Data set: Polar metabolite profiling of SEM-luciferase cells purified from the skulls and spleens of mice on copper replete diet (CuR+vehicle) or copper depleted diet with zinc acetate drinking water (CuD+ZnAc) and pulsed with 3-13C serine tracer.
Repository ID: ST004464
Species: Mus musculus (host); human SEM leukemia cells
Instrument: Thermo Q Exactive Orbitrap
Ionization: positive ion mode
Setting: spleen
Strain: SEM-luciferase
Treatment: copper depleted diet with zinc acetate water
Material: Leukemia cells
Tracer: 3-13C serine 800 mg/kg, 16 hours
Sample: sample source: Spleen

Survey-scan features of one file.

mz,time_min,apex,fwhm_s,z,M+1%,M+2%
335.047,11.64,1.0e5,30,-,-,-
365.064,11.64,8.8e4,12,-,-,-
356.263,11.64,8.4e4,61,-,-,-
149.059,11.64,7.7e4,39,-,-,-
542.082,11.64,7.3e4,16,-,-,-
368.063,11.64,6.3e4,14,-,-,-
188.091,11.64,5.5e4,6,-,-,-
617.915,11.66,1.5e5,49,-,-,-
305.039,11.66,8.6e4,18,-,-,-
356.066,11.66,7.8e4,21,-,-,-
150.054,11.66,6.1e4,13,-,-,-
618.040,11.68,1.6e5,46,-,-,-
364.082,11.68,8.5e4,15,-,-,-
585.088,11.68,8.1e4,35,-,-,-
184.096,11.68,5.6e4,19,-,-,-
384.058,11.71,6.8e5,18,1,13,-
389.013,11.71,3.2e5,19,-,-,-
432.255,11.71,9.1e4,317,-,-,-
568.062,11.71,8.6e4,32,-,-,-
196.132,11.71,6.0e4,11,-,-,-
318.040,11.71,5.3e4,8,-,-,-
315.068,11.73,5.2e5,5,-,-,-
294.092,11.73,2.2e5,8,-,-,-
184.107,11.73,8.8e4,82,-,-,-
140.070,11.73,7.5e4,19,-,-,-
216.084,11.73,7.0e4,20,-,-,-
208.131,11.73,6.1e4,20,-,-,-
357.026,11.77,4.7e5,30,1,14,-
261.986,11.77,1.3e5,18,-,-,-
621.535,11.77,1.0e5,13,-,-,-
658.476,11.77,7.0e4,19,-,-,-
228.155,11.77,6.3e4,7,-,-,-
444.006,11.79,5.6e5,16,1,17,-
297.045,11.79,2.2e5,14,-,-,-
256.024,11.79,1.1e5,15,-,-,-
706.049,11.79,9.9e4,16,-,-,-
415.367,11.79,9.1e4,19,-,-,-
296.034,11.79,8.6e4,53,-,-,-
186.112,11.79,8.4e4,106,-,-,-
489.332,11.79,8.3e4,163,-,-,-
465.985,11.79,6.8e4,8,-,-,-
340.196,11.79,6.8e4,12,-,-,-
300.205,11.79,6.7e4,12,-,-,-
162.091,11.79,6.4e4,16,-,-,-
506.911,11.81,6.9e5,14,1,31,16
406.076,11.81,5.4e5,11,1,15,-
286.239,11.81,5.1e5,390,-,-,-
524.922,11.81,1.6e5,13,-,-,-
315.056,11.81,1.0e5,18,-,-,-
379.006,11.81,8.9e4,19,-,-,-
370.079,11.81,8.3e4,9,-,-,-
162.054,11.81,8.2e4,8,-,-,-
397.376,11.81,6.7e4,8,-,-,-
207.122,11.81,6.6e4,9,-,-,-
125.107,11.81,6.5e4,21,-,-,-
337.315,11.81,6.3e4,9,-,-,-
523.938,11.83,3.5e5,14,1,18,-
437.067,11.83,3.4e5,75,-,-,-
528.891,11.83,1.5e5,12,-,-,-
216.156,11.83,7.4e4,65,-,-,-
445.310,11.83,6.4e4,15,-,-,-
226.141,11.83,6.2e4,16,-,-,-
215.014,11.85,1.9e5,23,-,-,-
269.021,11.85,1.4e5,27,-,-,-
621.160,11.85,1.2e5,11,-,-,-
128.106,11.85,6.9e4,51,-,-,-
565.948,11.87,1.1e5,18,-,-,-
240.239,11.87,1.1e5,221,-,-,-
404.986,11.87,1.1e5,27,-,-,-
184.132,11.87,9.3e4,197,-,-,-
200.091,11.87,7.0e4,28,-,-,-
379.051,11.89,1.5e5,18,-,-,-
365.030,11.89,1.2e5,13,-,-,-
188.211,11.89,8.2e4,298,-,-,-
114.127,11.89,6.9e4,51,-,-,-
180.086,11.91,5.7e5,51,-,-,-
325.029,11.91,8.3e4,19,-,-,-
142.049,11.91,7.2e4,14,-,-,-
129.065,11.91,6.5e4,13,-,-,-
398.974,11.93,3.0e5,19,-,-,-
706.192,11.93,7.5e4,9,-,-,-
324.276,11.93,6.6e4,32,-,-,-
172.140,11.93,6.1e4,33,-,-,-
119.085,11.95,1.7e5,15,-,-,-
262.043,11.95,1.3e5,26,-,-,-
285.196,11.95,8.7e4,72,-,-,-
163.147,11.95,7.4e4,33,-,-,-
153.065,11.95,6.3e4,11,-,-,-
178.049,11.95,5.8e4,11,-,-,-
201.232,11.97,7.9e4,15,-,-,-
152.056,11.97,7.4e4,28,-,-,-
174.039,11.97,6.9e4,26,-,-,-
126.066,11.97,5.6e4,7,-,-,-
85.076,11.99,8.0e4,50,-,-,-
345.034,12.01,2.6e5,16,-,-,-
464.912,12.01,1.6e5,22,-,-,-
340.071,12.01,9.7e4,12,-,-,-
606.050,12.01,9.3e4,6,-,-,-
219.054,12.01,9.2e4,71,-,-,-
213.214,12.01,8.4e4,249,-,-,-
